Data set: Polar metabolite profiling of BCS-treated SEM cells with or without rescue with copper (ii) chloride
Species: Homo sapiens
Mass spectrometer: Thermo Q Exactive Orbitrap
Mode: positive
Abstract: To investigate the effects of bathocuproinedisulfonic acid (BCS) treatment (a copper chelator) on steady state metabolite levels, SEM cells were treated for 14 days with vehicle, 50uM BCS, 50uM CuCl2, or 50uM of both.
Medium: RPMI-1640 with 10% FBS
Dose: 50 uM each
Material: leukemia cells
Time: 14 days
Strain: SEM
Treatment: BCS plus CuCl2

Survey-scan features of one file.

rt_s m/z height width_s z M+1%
125 211.096 1.2e7 7 1 12
125 251.185 3.7e6 7 - -
125 163.133 1.6e6 7 - -
125 522.355 1.4e6 12 - -
125 250.063 1.2e6 9 - -
125 393.158 1.2e6 7 - -
125 228.123 8.9e5 7 - -
127 392.169 2.0e6 10 1 21
127 331.189 1.4e6 13 1 23
128 496.339 2.0e6 10 1 32
128 233.081 2.0e6 10 - -
128 137.060 1.5e6 24 - -
130 216.196 1.7e6 7 - -
130 476.305 1.3e6 7 1 24
130 237.169 1.1e6 7 - -
130 357.132 1.0e6 13 - -
130 520.332 9.0e5 7 - -
131 226.180 1.6e7 9 1 13
131 244.190 9.4e6 7 1 13
131 432.279 2.0e6 7 - -
131 302.243 1.3e6 7 - -
131 198.185 1.2e6 7 - -
131 375.142 1.0e6 12 1 21
133 459.067 1.1e7 9 1 23
133 236.047 1.0e6 9 - -
134 388.253 1.9e6 7 - -
134 193.143 1.9e6 7 - -
136 135.102 6.4e6 7 1 5
136 344.227 2.7e6 7 1 16
136 206.092 1.7e6 7 - -
136 266.223 1.1e6 9 - -
136 271.096 9.8e5 15 1 18
137 212.164 1.9e6 7 - -
137 230.175 8.7e5 7 - -
139 222.032 4.5e6 6 1 11
139 300.201 3.6e6 6 - -
139 283.175 2.7e6 6 - -
139 427.094 1.4e6 6 - -
139 251.175 1.1e6 7 - -
139 400.242 1.0e6 7 - -
140 239.066 3.0e7 6 1 11
140 192.159 2.2e7 7 1 10
140 239.149 1.2e7 6 1 10
140 256.175 3.4e6 4 - -
140 445.051 3.0e6 6 - -
140 302.195 2.1e6 6 - -
140 195.076 1.9e6 7 - -
140 310.248 1.8e6 6 - -
140 336.064 1.2e6 6 - -
140 154.050 1.2e6 6 - -
140 149.071 1.1e6 7 - -
140 198.149 1.1e6 6 - -
140 245.138 1.0e6 7 - -
140 365.007 9.8e5 4 - -
140 174.149 9.2e5 9 - -
142 521.083 3.2e7 7 1 30
142 137.071 1.5e6 12 - -
142 431.035 1.4e6 7 1 22
143 195.123 1.7e7 13 1 9
143 212.149 1.3e6 10 - -
151 114.091 4.9e6 16 1 7
152 139.087 1.2e6 15 1 9
154 167.081 4.8e6 25 1 10
157 127.039 4.5e6 13 1 7
157 256.081 1.2e6 12 1 12
158 138.091 3.0e6 9 1 7
161 125.071 1.8e6 16 1 7
164 151.096 1.1e7 15 1 6
164 168.123 3.2e6 16 1 7
164 171.076 2.2e6 16 1 9
164 89.060 9.0e5 15 - -
169 124.063 9.0e5 15 - -
170 431.035 1.1e6 16 1 20
173 197.044 5.1e6 15 1 10
173 96.044 1.7e6 9 - -
175 169.097 3.2e6 12 1 8
175 213.087 1.6e6 13 - -
175 111.055 1.3e6 9 - -
175 227.066 1.2e6 15 - -
175 265.070 9.2e5 12 1 14
176 137.071 1.8e6 15 1 6
178 417.019 3.5e6 12 1 17
178 102.055 3.2e6 12 - -
178 118.050 2.2e6 10 - -
178 153.066 9.5e5 12 - -
179 155.081 1.4e7 13 1 8
179 201.087 3.0e6 10 1 10
179 202.180 1.2e6 21 1 14
181 84.044 1.2e6 9 - -
181 173.201 9.2e5 105 - -
182 83.060 1.6e6 18 - -
184 123.055 4.8e6 13 1 7
191 172.060 3.1e6 13 1 8
193 242.066 1.2e6 15 1 12
194 156.065 9.4e5 19 1 10
199 136.087 1.3e6 31 1 9
201 166.097 1.4e7 29 1 9
201 127.039 5.4e6 7 - -
201 482.904 1.1e6 34 - -
206 141.066 3.6e6 28 1 7
206 311.073 1.5e6 16 1 13
207 253.104 9.1e5 108 - -
209 127.039 8.7e6 15 1 6
209 149.071 2.2e6 28 - -
210 289.091 8.2e6 19 1 14
212 185.092 3.2e7 18 1 8
212 101.071 1.7e7 15 1 4
212 878.871 3.3e6 20 1 40
212 167.081 2.9e6 19 1 9
215 170.081 5.8e6 15 1 9
215 466.906 4.2e6 29 1 16
216 873.915 3.5e6 25 1 40
216 131.034 8.9e5 12 - -
219 450.932 1.2e7 26 1 16
219 232.154 7.8e6 23 1 12
219 113.071 6.2e6 15 1 6
219 127.087 4.5e6 16 1 6
219 478.952 1.6e6 48 - -
219 187.060 1.5e6 22 1 11
221 143.081 1.3e6 6 - -
221 213.087 1.1e6 29 - -
221 846.897 1.1e6 18 1 37
222 212.095 1.1e7 97 1 7
222 479.944 1.5e6 45 - -
223 477.949 9.4e6 47 - -
223 257.077 7.9e6 54 - -
225 445.976 1.7e8 76 1 19
226 99.055 3.0e6 13 1 4
228 445.944 1.4e6 71 1 14
228 125.071 9.7e5 35 - -
229 143.081 5.0e6 18 1 7
235 410.939 2.7e6 74 - -
237 171.076 4.0e6 22 1 8
237 448.975 3.5e6 77 - -
238 258.080 9.1e5 54 - -
241 180.086 1.8e6 25 1 7
242 172.060 3.7e6 17 1 8
257 141.066 1.2e6 10 1 8
258 841.941 1.3e6 66 1 44
258 114.091 1.0e6 23 - -
261 125.071 8.8e5 26 - -
264 143.081 1.3e7 22 1 6
264 129.066 2.0e6 6 - -
269 157.097 2.5e6 12 1 7
274 129.066 6.6e6 16 1 5
274 114.066 4.2e6 16 - -
274 117.085 2.7e6 6 1 4
274 155.081 1.3e6 32 - -
274 89.996 1.1e6 32 - -
276 148.060 3.4e6 12 - -
279 117.085 2.4e6 10 1 5
280 220.118 7.1e6 79 - -
286 148.060 4.2e6 20 - -
296 201.087 2.6e6 23 1 11
296 544.033 9.2e5 50 1 24
296 122.096 9.1e5 90 - -
298 176.113 1.2e7 7 - -
298 89.996 1.2e6 7 - -
299 120.081 4.2e6 7 - -
304 171.076 1.3e6 25 1 11
305 176.113 2.7e7 7 - -
308 166.086 1.5e7 15 1 10
308 175.110 2.5e6 22 - -
308 88.076 2.2e6 9 1 4
309 129.105 2.0e7 19 - -
309 120.081 7.8e6 17 1 7
309 202.071 1.9e6 20 1 10
309 187.108 1.8e6 26 - -
309 128.101 1.6e6 20 - -
317 89.997 1.3e6 19 - -
321 413.982 2.7e6 70 - -
321 413.967 9.0e5 90 - -
322 173.092 8.1e6 17 1 8
324 413.993 4.9e6 58 - -
328 130.159 1.6e6 15 1 11
330 89.996 1.4e6 22 - -
331 192.087 1.2e6 19 1 10
340 132.102 1.9e7 19 - -
340 139.119 1.6e7 15 - -
341 528.074 9.7e5 16 1 23
343 414.004 3.3e8 90 1 17
343 378.967 4.0e6 84 1 17
344 809.973 3.2e7 89 1 38
344 89.997 1.6e6 10 - -
352 353.115 1.4e6 9 1 19
352 141.066 9.5e5 9 - -
353 398.975 2.2e6 9 1 15
353 204.123 1.6e6 22 1 9
355 364.988 2.0e6 96 1 16
355 301.048 1.6e6 15 1 10
355 217.118 1.1e6 15 1 12
355 158.117 9.5e5 15 1 8
356 118.086 6.9e7 16 1 0
356 119.089 4.4e6 16 1 2
356 367.003 1.2e6 19 1 14
356 197.044 1.1e6 18 1 11
357 86.096 8.7e6 7 - -
357 215.055 7.0e6 32 1 9
357 168.011 3.3e6 35 1 7
357 351.009 1.9e6 92 - -
